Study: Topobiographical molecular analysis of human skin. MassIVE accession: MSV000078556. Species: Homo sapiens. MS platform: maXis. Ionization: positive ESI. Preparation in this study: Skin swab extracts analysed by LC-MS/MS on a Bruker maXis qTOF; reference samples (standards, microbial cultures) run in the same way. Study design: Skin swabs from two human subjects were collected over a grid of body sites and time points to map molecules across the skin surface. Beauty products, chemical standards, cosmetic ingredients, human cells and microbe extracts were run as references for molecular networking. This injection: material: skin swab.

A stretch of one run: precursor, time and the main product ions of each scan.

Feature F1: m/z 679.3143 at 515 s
115.1100: 4
283.2644: 20
337.1047: 60
338.1057: 26
365.1353: 100
366.1375: 26
367.1379: 9
659.5754: 5
676.6055: 10

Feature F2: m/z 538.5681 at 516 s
114.0969: 9
124.0757: 7
130.1254: 7
149.0923: 8
152.0812: 10
181.1154: 8
200.2070: 7
251.1962: 7
252.2737: 9
255.2303: 8
264.2666: 52
265.2672: 10
282.2794: 20
284.2948: 14
327.3494: 9
329.2985: 8
337.1089: 8
385.2305: 9
386.8870: 8
399.2329: 7
480.4921: 8
502.5015: 29
503.4987: 10
516.3354: 8
520.5078: 44
521.5098: 20
522.5076: 12
536.5781: 100

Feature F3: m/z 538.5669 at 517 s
94.0645: 9
95.0835: 9
102.0909: 9
116.0785: 9
119.0861: 9
151.1118: 10
177.1106: 14
200.0860: 9
225.1897: 9
229.1605: 9
236.2456: 9
250.2447: 8
252.2610: 17
264.2675: 70
265.0851: 9
265.2697: 19
266.2758: 15
268.2606: 9
282.2774: 19
285.2982: 9
383.1182: 9
414.7842: 10
502.5043: 25
520.5083: 96
521.5085: 31
530.8762: 9
535.4536: 12
536.5752: 100

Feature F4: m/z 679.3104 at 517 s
283.2622: 27
284.2705: 5
337.1046: 49
338.1082: 14
365.1351: 100
366.1400: 16
367.1396: 5
676.6096: 8
677.6115: 10

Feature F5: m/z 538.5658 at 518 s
102.0879: 6
110.0972: 5
158.1380: 5
171.1782: 6
205.1179: 6
211.2051: 5
236.2417: 7
262.2535: 5
264.2689: 100
264.3219: 6
265.1789: 6
265.2647: 15
266.2678: 5
269.1666: 5
272.7078: 7
282.2773: 17
283.2881: 9
284.2974: 16
285.3027: 7
300.2970: 5
321.3121: 6
471.7844: 6
502.5075: 10
517.4157: 5
520.5087: 76
521.5095: 36
522.5107: 7
536.5758: 76

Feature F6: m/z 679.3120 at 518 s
283.2592: 12
337.1049: 38
338.1064: 11
365.1351: 100
366.1380: 27
367.1426: 5
676.6028: 11
677.6163: 6

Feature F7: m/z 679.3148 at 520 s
283.2631: 17
337.1060: 51
338.1093: 14
365.1353: 100
366.1381: 31
367.1424: 6
676.6115: 9
677.5994: 5

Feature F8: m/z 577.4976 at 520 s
107.0888: 10
109.0998: 10
117.0923: 10
173.1527: 10
174.1453: 10
175.1277: 11
213.1225: 9
227.2021: 13
231.1929: 11
233.1880: 11
240.7287: 12
269.7154: 17
299.7254: 9
337.1040: 43
338.1172: 11
365.1339: 18
443.8412: 9
480.3876: 9
548.5210: 8
567.3962: 11
568.9316: 100
569.4272: 43
569.9284: 48
570.4263: 9
571.4075: 33
571.9103: 25
572.3944: 14
575.4222: 12

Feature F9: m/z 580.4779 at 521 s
115.1101: 66
173.1545: 69
175.1342: 21
185.1299: 21
214.1542: 21
232.1996: 33
233.1691: 25
244.1745: 24
269.7271: 26
270.2149: 22
329.7786: 25
336.7696: 22
365.1377: 26
386.3124: 22
429.2969: 23
496.3993: 23
536.5724: 40
560.5101: 26
568.9310: 33
569.4341: 69
569.9406: 40
570.9539: 21
571.4116: 45
572.4146: 27
577.4479: 69
577.9468: 100
578.4501: 97
578.9631: 46

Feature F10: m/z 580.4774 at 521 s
115.1129: 23
116.1170: 12
117.0913: 25
125.1344: 13
173.1539: 60
214.1550: 29
221.1471: 13
233.1740: 17
243.1719: 22
272.6987: 13
327.2846: 14
505.3371: 13
536.5773: 18
537.6505: 12
540.1614: 13
568.9343: 48
569.4372: 47
569.9314: 46
570.4377: 20
571.4070: 17
571.9099: 42
576.8412: 20
577.4476: 100
577.9493: 73
578.4465: 99
578.9521: 28

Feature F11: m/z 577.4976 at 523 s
115.1114: 24
117.0907: 18
173.1550: 31
175.1327: 21
214.1539: 12
231.1972: 25
233.1737: 11
251.1908: 9
261.1110: 19
269.7188: 12
272.2043: 12
289.2388: 17
298.7427: 19
337.1014: 44
358.2691: 15
365.1324: 15
366.1443: 13
405.3297: 14
536.5694: 25
543.3780: 12
568.9321: 88
569.4342: 100
569.9374: 31
570.4315: 14
571.4192: 24
571.9088: 24
572.4138: 11
574.4786: 11

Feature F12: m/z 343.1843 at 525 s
105.0327: 25
163.0758: 100
164.0766: 21
165.0836: 6
240.2354: 6
241.2315: 5
301.8667: 6
327.1961: 7

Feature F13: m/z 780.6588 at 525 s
98.0690: 16
117.0904: 35
165.1372: 13
173.1520: 33
175.1343: 21
187.0119: 17
251.1614: 13
283.2607: 17
284.3076: 13
289.2336: 20
337.0992: 25
338.1060: 18
356.7724: 15
365.1331: 100
365.2612: 13
366.1446: 52
367.1485: 27
407.3061: 13
437.1865: 16
465.3623: 25
471.3088: 13
612.8828: 15
663.6277: 15
717.2424: 13
777.5069: 13
777.5991: 15
777.7120: 13
778.2833: 13

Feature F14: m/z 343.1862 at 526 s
105.0340: 40
106.0353: 4
163.0756: 100
164.0800: 12
164.8130: 4
165.1067: 6
174.0623: 4
187.9377: 4
223.1000: 5
233.2267: 5
279.2214: 4
297.2418: 5
325.2006: 4
341.1463: 4
341.3975: 6

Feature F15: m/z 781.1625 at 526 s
111.1177: 5
115.0735: 6
115.1101: 10
117.0888: 6
141.1102: 6
157.1145: 7
163.0758: 6
173.1498: 14
174.1584: 7
176.1382: 5
189.1308: 6
189.1527: 5
217.0767: 6
231.1590: 5
243.9442: 5
283.2553: 9
337.1044: 7
365.1357: 100
366.1344: 14
427.2928: 7
464.3812: 6
465.3685: 10
726.4581: 6
772.5645: 9
778.5688: 17
778.6716: 9
779.5125: 7
779.6410: 7

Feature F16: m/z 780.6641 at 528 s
89.0555: 10
115.1106: 18
116.1149: 9
117.0949: 19
133.0853: 10
173.1556: 14
175.1366: 9
176.1276: 10
176.1514: 10
189.1499: 11
231.1974: 9
243.0975: 11
255.2321: 18
284.2676: 9
297.2761: 14
305.2584: 16
337.1047: 23
338.1010: 14
343.0085: 9
365.1353: 100
365.2540: 9
366.1386: 20
766.7174: 10
772.5700: 12
773.0730: 10
777.7238: 10
778.1730: 9
778.6783: 21

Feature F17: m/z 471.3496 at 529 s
113.0585: 61
141.9570: 64
149.0656: 58
168.0965: 58
175.0114: 100
218.9232: 53
254.1609: 72
277.1354: 69
277.2877: 64
299.9472: 53
303.8461: 56
427.2969: 61
438.2497: 56
469.3690: 53

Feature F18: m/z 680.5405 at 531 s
261.1086: 5
283.2621: 8
327.0805: 9
337.1045: 55
338.1074: 12
365.1350: 100
366.1395: 29
383.1400: 16
384.1444: 5
439.2008: 17
440.2088: 4
495.2635: 10
663.4520: 23
664.4612: 16
677.5998: 4

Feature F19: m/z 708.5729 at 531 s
186.1213: 4
251.0432: 6
269.2493: 4
270.9769: 4
327.0803: 9
331.2534: 4
338.1026: 7
365.1346: 100
366.1391: 34
367.1436: 5
383.1367: 12
439.2052: 10
440.1953: 6
495.2678: 9
496.2654: 9
663.4481: 26
664.4583: 13
706.6207: 15

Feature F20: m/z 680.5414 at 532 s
327.0785: 15
337.1055: 45
338.1083: 7
365.1349: 100
366.1377: 20
383.1386: 16
384.1422: 8
439.2057: 23
440.2062: 6
495.2662: 8
496.2707: 7
607.3889: 7
608.3977: 5
663.4523: 53
664.4572: 34
665.4562: 13
677.6121: 4
678.6110: 4

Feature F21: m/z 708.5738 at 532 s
105.0370: 5
157.1170: 5
187.1263: 5
203.1747: 5
269.2517: 11
307.1078: 8
327.0780: 12
328.0746: 11
365.1353: 100
366.1392: 39
367.1455: 14
383.1435: 17
384.1337: 5
407.3706: 6
439.2042: 36
440.2009: 6
441.2150: 5
466.3714: 5
495.2641: 13
496.2730: 9
607.3871: 13
663.4590: 19
664.4589: 13
704.3826: 6
706.0406: 5
706.5178: 6
706.6101: 8
706.9708: 5

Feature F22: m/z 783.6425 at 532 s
115.1112: 8
116.1149: 5
125.1344: 4
133.0838: 6
159.1398: 5
173.1524: 15
213.1834: 5
214.1570: 5
231.1978: 6
232.1985: 7
233.1781: 7
267.2747: 5
337.1073: 6
359.2783: 5
365.1353: 100
366.1359: 29
367.1411: 6
427.3137: 7
442.2966: 7
482.3724: 5
737.5884: 5
774.4445: 5
778.6445: 5
779.5047: 5
780.5882: 58
781.0921: 55
781.5960: 52
782.1008: 24

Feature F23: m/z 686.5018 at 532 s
107.9754: 43
108.0890: 45
109.1043: 41
166.1302: 47
177.0577: 49
182.1122: 43
183.2113: 43
205.1122: 47
227.1662: 49
238.1534: 45
268.2834: 43
293.8918: 41
308.1137: 49
331.2099: 47
340.9237: 51
367.1411: 41
371.2290: 39
385.1291: 49
397.3600: 41
402.7965: 41
443.2171: 41
452.4022: 53
666.4622: 82
668.4466: 41
683.4885: 57
684.4978: 41
684.6044: 49
686.5104: 100

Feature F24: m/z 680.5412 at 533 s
251.0443: 5
252.0521: 4
283.2631: 8
284.2652: 6
307.1081: 7
327.0775: 35
328.0837: 9
329.0782: 5
337.1031: 39
338.1084: 7
339.1141: 7
365.1357: 88
366.1396: 23
383.1401: 26
384.1449: 9
385.1473: 4
439.2040: 35
440.2029: 11
495.2650: 19
496.2643: 8
607.3907: 15
608.3929: 7
663.4538: 100
664.4553: 62
665.4609: 12
676.6047: 4
677.6134: 6

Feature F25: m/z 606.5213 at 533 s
115.1121: 18
117.0902: 19
125.0654: 11
173.1533: 17
177.0946: 11
251.1884: 15
255.2290: 24
261.1148: 17
267.1541: 13
267.2681: 11
269.7164: 19
299.7562: 13
327.2053: 11
327.7702: 12
356.1306: 11
365.1308: 13
414.8568: 12
472.8602: 11
560.7420: 11
561.4155: 14
588.4794: 11
597.9515: 100
598.4506: 100
598.9504: 34
599.4471: 17
600.4302: 44
600.9282: 16
604.4443: 13

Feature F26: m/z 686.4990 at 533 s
97.0616: 47
177.0576: 47
177.0893: 49
183.1358: 67
187.1425: 47
189.1689: 58
251.0448: 60
261.1148: 51
297.2827: 49
309.1160: 51
309.2733: 56
313.2618: 51
323.2145: 51
337.1129: 64
383.1369: 49
385.1343: 51
393.1537: 53
439.2032: 53
441.2206: 78
464.8781: 58
492.2654: 56
605.5607: 62
618.4948: 89
665.4464: 93
667.1309: 53
683.5488: 100
684.6251: 53
684.9716: 58

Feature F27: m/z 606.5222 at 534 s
115.1093: 30
117.0916: 48
173.1523: 47
217.1909: 17
231.1983: 14
252.1915: 11
267.1512: 12
269.7221: 14
279.1932: 15
289.2366: 14
299.2421: 12
327.7595: 11
330.2347: 16
330.7360: 11
337.1016: 12
365.1377: 17
366.1449: 23
387.2820: 11
503.3530: 12
597.9551: 100
598.4571: 83
598.9584: 46
599.9544: 16
600.4302: 33
600.9352: 33
601.9357: 13
603.9495: 19
604.5603: 15

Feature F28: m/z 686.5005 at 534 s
117.0896: 52
121.0994: 50
123.9406: 50
133.1021: 57
157.1259: 60
186.1185: 50
261.2081: 62
263.1204: 52
283.2928: 52
298.7416: 55
308.1136: 55
315.1937: 64
324.3022: 60
327.0723: 81
331.2062: 57
338.0916: 52
339.7388: 62
412.3701: 52
430.9998: 57
502.2727: 64
609.4088: 86
611.4072: 57
622.0977: 52
665.4578: 100
666.4607: 86
668.2974: 57
683.4427: 60
683.5376: 83

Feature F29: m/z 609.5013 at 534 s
117.0882: 23
173.1548: 31
174.1553: 13
175.1323: 11
185.1378: 9
214.1585: 9
231.1938: 32
232.2014: 15
233.1720: 11
243.1804: 10
255.1561: 11
291.2167: 14
299.2436: 12
327.7507: 9
357.7836: 10
371.2457: 10
388.2708: 10
577.4816: 11
597.9568: 32
598.4540: 43
598.9605: 26
599.9786: 10
600.4298: 35
600.9315: 18
606.4648: 84
606.9669: 100
607.4713: 83
607.9682: 28

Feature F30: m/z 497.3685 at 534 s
109.0628: 70
149.0243: 73
153.0070: 70
175.0156: 73
177.0947: 67
193.1275: 73
205.0979: 80
239.1455: 63
301.2798: 67
315.1724: 67
320.1904: 73
329.1757: 70
379.8676: 100
449.3854: 47
450.3912: 77
451.3484: 60
451.3961: 63
476.4211: 67
494.5092: 90
494.5718: 100
495.4072: 70
